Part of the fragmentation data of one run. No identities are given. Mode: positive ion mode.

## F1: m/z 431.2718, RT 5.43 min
147.114 : 5 | 209.130 : 5 | 213.155 : 4 | 288.882 : 4 | 296.994 : 4 | 325.068 : 5 | 429.216 : 4 | 431.274 : 100

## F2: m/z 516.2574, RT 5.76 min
95.084 : 3 | 413.233 : 4 | 429.232 : 35 | 430.234 : 6 | 431.239 : 5 | 447.239 : 30 | 448.243 : 23 | 449.245 : 5 | 465.250 : 100 | 466.254 : 22 | 467.250 : 8 | 468.027 : 4 | 475.208 : 4

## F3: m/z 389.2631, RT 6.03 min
105.068 : 25 | 107.083 : 18 | 119.084 : 27 | 133.099 : 22 | 145.098 : 69 | 147.114 : 100 | 159.114 : 33 | 161.129 : 21 | 197.130 : 20 | 199.146 : 42 | 211.146 : 20 | 213.161 : 32 | 307.239 : 23 | 325.250 : 63

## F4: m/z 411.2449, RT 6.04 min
147.109 : 2 | 157.097 : 1 | 351.263 : 1 | 411.249 : 100

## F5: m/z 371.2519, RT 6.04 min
81.067 : 17 | 105.068 : 16 | 107.083 : 22 | 133.098 : 33 | 135.117 : 17 | 145.098 : 56 | 147.115 : 100 | 159.112 : 18 | 197.129 : 24 | 199.146 : 23 | 211.146 : 20 | 213.159 : 34 | 307.243 : 37 | 325.249 : 54

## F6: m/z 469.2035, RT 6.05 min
175.152 : 5 | 411.249 : 12 | 427.214 : 59 | 427.709 : 5 | 428.217 : 12 | 429.254 : 9 | 433.234 : 36 | 434.234 : 9 | 436.219 : 13 | 436.720 : 7 | 437.214 : 12 | 445.225 : 100 | 446.227 : 6 | 463.236 : 22

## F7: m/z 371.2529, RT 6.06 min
105.067 : 26 | 121.098 : 19 | 145.098 : 77 | 147.114 : 100 | 157.098 : 21 | 159.114 : 35 | 161.132 : 23 | 185.129 : 19 | 197.130 : 20 | 199.145 : 45 | 211.146 : 22 | 213.162 : 25 | 307.241 : 34 | 325.252 : 50

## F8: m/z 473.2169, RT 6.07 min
310.811 : 6 | 411.255 : 6 | 412.240 : 5 | 427.213 : 49 | 428.216 : 36 | 436.214 : 8 | 445.225 : 100 | 446.225 : 23 | 447.245 : 15 | 448.245 : 10 | 451.236 : 5 | 463.234 : 14

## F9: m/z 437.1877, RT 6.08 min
79.054 : 6 | 107.084 : 6 | 159.116 : 11 | 168.931 : 5 | 256.207 : 5 | 419.235 : 6 | 435.248 : 6 | 437.191 : 100

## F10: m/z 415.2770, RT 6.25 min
95.082 : 4 | 107.086 : 4 | 109.099 : 7 | 135.113 : 10 | 147.112 : 10 | 149.131 : 8 | 161.127 : 4 | 201.159 : 5 | 215.175 : 5 | 357.279 : 11 | 358.281 : 6 | 395.223 : 5 | 413.232 : 12 | 415.279 : 100

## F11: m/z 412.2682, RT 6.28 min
105.067 : 22 | 215.176 : 33 | 275.194 : 26 | 355.263 : 20 | 357.279 : 100 | 358.274 : 22 | 397.305 : 21 | 398.308 : 19

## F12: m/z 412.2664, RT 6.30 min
123.076 : 28 | 245.147 : 23 | 355.259 : 61 | 356.260 : 19 | 357.275 : 100 | 358.282 : 39 | 373.270 : 20

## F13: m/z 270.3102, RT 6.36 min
102.125 : 7 | 114.914 : 7 | 184.203 : 13 | 186.218 : 71 | 187.218 : 7 | 270.313 : 100

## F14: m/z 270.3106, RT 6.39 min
100.112 : 4 | 102.127 : 5 | 114.915 : 8 | 116.001 : 3 | 130.999 : 3 | 152.047 : 3 | 186.220 : 48 | 187.220 : 6 | 270.312 : 100

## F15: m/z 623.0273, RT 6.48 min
291.937 : 4 | 393.967 : 12 | 395.966 : 4 | 413.979 : 5 | 415.972 : 7 | 455.986 : 10 | 475.990 : 14 | 477.989 : 30 | 478.980 : 4 | 540.005 : 78 | 541.007 : 10 | 558.018 : 25 | 623.031 : 100

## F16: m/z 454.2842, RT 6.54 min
97.987 : 7 | 99.081 : 6 | 107.081 : 8 | 109.103 : 9 | 119.080 : 9 | 121.063 : 8 | 149.012 : 9 | 239.233 : 8 | 253.112 : 6 | 274.960 : 6 | 282.282 : 11 | 313.271 : 100 | 314.273 : 25 | 320.858 : 6

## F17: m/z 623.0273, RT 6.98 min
289.941 : 6 | 331.956 : 8 | 353.952 : 4 | 393.968 : 17 | 413.976 : 12 | 415.968 : 9 | 455.985 : 11 | 457.979 : 6 | 475.992 : 14 | 477.986 : 24 | 540.007 : 76 | 541.013 : 10 | 558.012 : 28 | 623.032 : 100

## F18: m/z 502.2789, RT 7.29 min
84.957 : 1 | 397.240 : 29 | 398.244 : 3 | 415.250 : 63 | 416.254 : 16 | 417.259 : 2 | 433.261 : 73 | 434.266 : 20 | 435.272 : 3 | 451.273 : 100 | 452.275 : 24 | 453.279 : 7 | 455.264 : 2 | 469.285 : 3

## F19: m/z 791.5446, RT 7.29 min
359.286 : 3 | 415.250 : 31 | 416.261 : 8 | 417.250 : 4 | 433.259 : 39 | 434.263 : 5 | 435.266 : 3 | 451.272 : 99 | 452.277 : 29 | 453.269 : 5 | 469.285 : 3 | 576.897 : 3 | 612.393 : 3 | 791.551 : 100

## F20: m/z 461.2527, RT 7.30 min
137.132 : 5 | 153.025 : 5 | 359.300 : 6 | 397.240 : 55 | 398.245 : 13 | 403.257 : 8 | 415.252 : 65 | 416.251 : 20 | 421.278 : 6 | 433.257 : 85 | 434.267 : 25 | 451.270 : 100 | 452.279 : 23 | 453.275 : 8

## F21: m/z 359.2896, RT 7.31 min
79.053 : 39 | 81.068 : 34 | 93.068 : 28 | 95.084 : 80 | 107.083 : 61 | 109.099 : 41 | 121.099 : 89 | 133.097 : 18 | 135.114 : 100 | 147.113 : 21 | 149.130 : 70 | 161.127 : 20 | 163.145 : 39 | 177.162 : 18

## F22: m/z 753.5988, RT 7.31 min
135.114 : 7 | 163.145 : 9 | 191.177 : 5 | 195.136 : 9 | 209.151 : 6 | 223.165 : 5 | 245.222 : 5 | 249.181 : 8 | 263.197 : 7 | 323.271 : 10 | 341.282 : 14 | 342.288 : 7 | 359.292 : 100 | 360.295 : 28

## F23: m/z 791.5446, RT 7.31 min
396.874 : 3 | 415.250 : 27 | 416.255 : 11 | 433.259 : 35 | 434.259 : 18 | 435.264 : 3 | 451.271 : 100 | 452.274 : 22 | 585.398 : 4 | 594.394 : 3 | 791.550 : 54

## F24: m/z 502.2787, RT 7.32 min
124.037 : 3 | 397.238 : 29 | 398.243 : 11 | 399.247 : 3 | 415.250 : 56 | 416.254 : 16 | 417.262 : 4 | 433.260 : 61 | 434.263 : 19 | 435.258 : 3 | 437.253 : 3 | 451.272 : 100 | 452.275 : 20 | 453.275 : 4

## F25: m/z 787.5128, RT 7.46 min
357.275 : 3 | 413.236 : 20 | 414.231 : 4 | 416.244 : 3 | 431.248 : 21 | 432.248 : 5 | 433.239 : 2 | 449.256 : 52 | 450.258 : 13 | 451.262 : 4 | 609.881 : 3 | 787.520 : 100

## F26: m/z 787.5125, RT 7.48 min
413.240 : 12 | 431.250 : 27 | 432.254 : 7 | 449.253 : 53 | 450.257 : 10 | 787.520 : 100

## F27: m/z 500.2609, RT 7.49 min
123.039 : 5 | 273.118 : 4 | 413.233 : 41 | 414.238 : 6 | 427.180 : 6 | 431.247 : 54 | 432.245 : 17 | 443.328 : 5 | 449.255 : 100 | 450.263 : 28

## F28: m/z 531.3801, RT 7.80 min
280.237 : 4 | 353.819 : 4 | 531.385 : 100

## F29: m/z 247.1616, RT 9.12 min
66.032 : 5 | 83.058 : 15 | 107.057 : 10 | 116.964 : 5 | 124.085 : 100 | 148.085 : 21

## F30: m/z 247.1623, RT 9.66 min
66.034 : 5 | 83.061 : 9 | 107.058 : 17 | 124.084 : 100 | 125.083 : 5 | 148.084 : 20 | 165.111 : 13

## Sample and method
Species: Homo sapiens
Acquired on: maXis
Study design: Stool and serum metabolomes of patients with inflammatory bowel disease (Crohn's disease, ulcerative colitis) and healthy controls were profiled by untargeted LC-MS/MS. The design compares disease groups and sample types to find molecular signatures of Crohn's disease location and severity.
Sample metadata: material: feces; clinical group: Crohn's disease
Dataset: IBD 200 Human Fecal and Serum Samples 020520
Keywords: human, fecal, IBD
